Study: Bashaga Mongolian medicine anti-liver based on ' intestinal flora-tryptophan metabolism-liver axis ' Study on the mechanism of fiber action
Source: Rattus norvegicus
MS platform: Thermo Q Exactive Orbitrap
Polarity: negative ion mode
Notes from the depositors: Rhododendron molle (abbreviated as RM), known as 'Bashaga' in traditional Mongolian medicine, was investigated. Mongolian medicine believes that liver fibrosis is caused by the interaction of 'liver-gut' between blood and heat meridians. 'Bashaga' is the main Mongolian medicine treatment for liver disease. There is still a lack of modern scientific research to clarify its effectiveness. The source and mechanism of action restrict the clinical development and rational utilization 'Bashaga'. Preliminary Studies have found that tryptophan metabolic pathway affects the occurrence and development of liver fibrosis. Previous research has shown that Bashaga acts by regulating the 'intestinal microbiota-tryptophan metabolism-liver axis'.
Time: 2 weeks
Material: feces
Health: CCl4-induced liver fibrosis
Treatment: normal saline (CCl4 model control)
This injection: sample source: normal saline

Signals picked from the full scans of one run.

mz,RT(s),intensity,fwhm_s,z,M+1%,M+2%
115.8869,714,4.0e4,19,-,-,-
609.8462,714,3.7e4,19,-,-,-
705.8131,714,3.6e4,26,-,-,-
232.8808,714,2.1e4,13,-,-,-
517.2264,716,1.6e5,13,1,24,-
654.4574,716,3.3e4,13,-,-,-
233.9475,718,3.9e4,19,-,-,-
136.0141,718,3.2e4,43,-,-,-
153.0044,718,3.1e4,13,-,-,-
191.1070,718,2.8e4,36,-,-,-
573.8579,720,5.6e4,45,-,-,-
133.9985,720,4.4e4,26,-,-,-
351.9622,720,4.1e4,62,-,-,-
402.8953,720,3.0e4,32,-,-,-
318.9254,720,2.7e4,43,-,-,-
397.1688,722,1.7e5,9,-,-,-
116.0241,722,1.1e5,21,-,-,-
382.2211,722,8.9e4,6,-,-,-
488.8807,722,7.3e4,21,-,-,-
360.7145,722,7.2e4,28,-,-,-
362.7144,722,5.8e4,30,-,-,-
485.2579,722,5.7e4,9,-,-,-
322.8939,722,4.3e4,32,-,-,-
527.3048,722,4.3e4,11,-,-,-
224.8031,722,4.2e4,15,-,-,-
513.8756,722,4.0e4,13,-,-,-
137.0093,724,1.5e5,56,-,-,-
781.8431,724,6.1e4,45,-,-,-
266.0433,724,5.3e4,11,-,-,-
145.0145,724,3.6e4,19,-,-,-
180.8896,724,3.5e4,43,-,-,-
220.9480,726,2.7e5,41,-,-,-
511.3097,726,9.4e4,15,1,37,-
475.8813,726,8.6e4,45,-,-,-
560.8585,726,6.7e4,13,-,-,-
109.9982,726,5.2e4,23,-,-,-
305.9260,726,4.2e4,34,-,-,-
123.9009,726,3.4e4,34,-,-,-
190.9372,726,3.3e4,15,-,-,-
162.0187,726,3.1e4,26,-,-,-
